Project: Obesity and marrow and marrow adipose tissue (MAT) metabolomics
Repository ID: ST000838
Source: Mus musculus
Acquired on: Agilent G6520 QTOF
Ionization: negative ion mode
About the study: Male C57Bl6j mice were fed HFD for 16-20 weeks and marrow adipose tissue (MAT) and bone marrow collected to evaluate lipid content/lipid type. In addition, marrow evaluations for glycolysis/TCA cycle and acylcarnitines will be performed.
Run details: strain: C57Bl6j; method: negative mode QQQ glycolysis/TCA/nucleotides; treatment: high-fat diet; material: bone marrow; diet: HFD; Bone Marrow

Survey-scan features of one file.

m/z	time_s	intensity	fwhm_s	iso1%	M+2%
772.717	520	1.8e3	81	-	-
906.711	520	1.7e3	14	-	-
792.749	520	1.7e3	9	-	-
913.648	520	1.7e3	68	-	-
749.715	520	1.7e3	61	-	-
783.698	520	1.7e3	27	-	-
744.769	520	1.6e3	20	-	-
1001.603	520	1.6e3	81	-	-
1124.585	520	1.5e3	16	-	-
516.865	521	5.3e3	112	-	-
1028.635	521	3.7e3	79	-	-
894.641	521	3.3e3	128	42	-
884.673	521	2.9e3	80	-	-
1134.600	521	2.8e3	40	-	-
1086.598	521	2.5e3	96	-	-
811.685	521	2.5e3	73	-	-
1178.558	521	1.9e3	57	-	-
1090.587	521	1.6e3	13	-	-
1067.606	521	1.6e3	13	-	-
781.707	521	1.5e3	33	-	-
801.706	521	1.5e3	9	-	-
919.634	521	1.4e3	12	-	-
699.743	521	1.3e3	14	-	-
718.764	522	5.4e3	79	-	-
834.688	522	4.8e3	134	38	85
858.722	522	3.6e3	81	-	-
768.716	522	3.5e3	135	-	-
942.643	522	3.1e3	82	-	-
988.658	522	2.4e3	66	-	-
932.663	522	2.3e3	7	-	-
802.709	522	2.0e3	31	-	-
813.683	522	1.7e3	17	-	-
1054.584	522	1.7e3	26	-	-
1080.589	522	1.6e3	18	-	-
614.900	522	1.6e3	16	-	-
514.798	522	1.6e3	133	-	-
800.746	522	1.5e3	49	-	-
1098.573	522	1.5e3	31	-	-
774.731	522	1.5e3	11	-	-
1144.566	522	1.3e3	9	-	-
1013.633	522	1.2e3	12	-	-
930.690	523	5.5e3	66	-	-
980.638	523	3.2e3	104	-	-
982.635	523	2.9e3	84	-	-
729.717	523	2.2e3	65	-	-
964.668	523	2.1e3	9	-	-
870.650	523	2.1e3	51	-	-
806.695	523	1.9e3	78	-	-
1020.616	523	1.6e3	32	-	-
1108.567	523	1.6e3	19	-	-
1146.565	523	1.5e3	30	-	-
974.629	523	1.5e3	13	-	-
989.637	523	1.5e3	6	-	-
839.671	523	1.5e3	31	-	-
1148.563	523	1.5e3	23	-	-
435.953	523	1.4e3	29	-	-
780.682	523	1.3e3	12	-	-
533.986	523	1.3e3	13	-	-
1183.553	523	1.3e3	8	-	-
646.795	524	3.9e3	94	-	-
662.754	524	3.8e3	48	-	-
522.866	524	3.0e3	90	-	-
970.656	524	2.8e3	36	-	-
370.893	524	2.5e3	153	-	-
614.985	524	2.5e3	47	-	-
1030.625	524	2.2e3	49	-	-
831.681	524	2.0e3	86	-	-
1022.633	524	2.0e3	85	-	-
562.806	524	1.8e3	111	-	-
700.736	524	1.7e3	26	-	-
668.778	524	1.6e3	11	-	-
992.612	524	1.6e3	44	-	-
1125.572	524	1.4e3	29	105	-
1107.571	524	1.4e3	22	-	-
991.624	524	1.3e3	33	-	-
412.901	525	2.9e3	121	-	-
670.832	525	2.5e3	45	-	-
807.682	525	2.3e3	86	-	-
1002.603	525	2.0e3	115	-	-
1018.619	525	1.7e3	29	-	-
640.796	525	1.5e3	11	-	-
757.704	525	1.4e3	49	-	-
486.892	525	1.3e3	32	-	-
1026.608	525	1.3e3	19	-	-
1152.578	526	4.9e3	82	-	-
604.788	526	4.6e3	112	-	-
1000.605	526	3.9e3	106	-	-
934.640	526	2.2e3	71	-	-
841.657	526	1.9e3	64	-	-
734.793	526	1.9e3	20	-	-
996.614	526	1.9e3	50	-	-
961.644	526	1.9e3	32	-	-
1105.577	526	1.9e3	30	-	-
1044.603	526	1.8e3	37	-	-
931.676	526	1.6e3	36	-	-
885.667	526	1.6e3	47	-	-
914.641	526	1.6e3	10	-	-
754.731	526	1.4e3	8	-	-
648.795	526	1.3e3	15	-	-
306.027	526	1.2e3	8	-	-
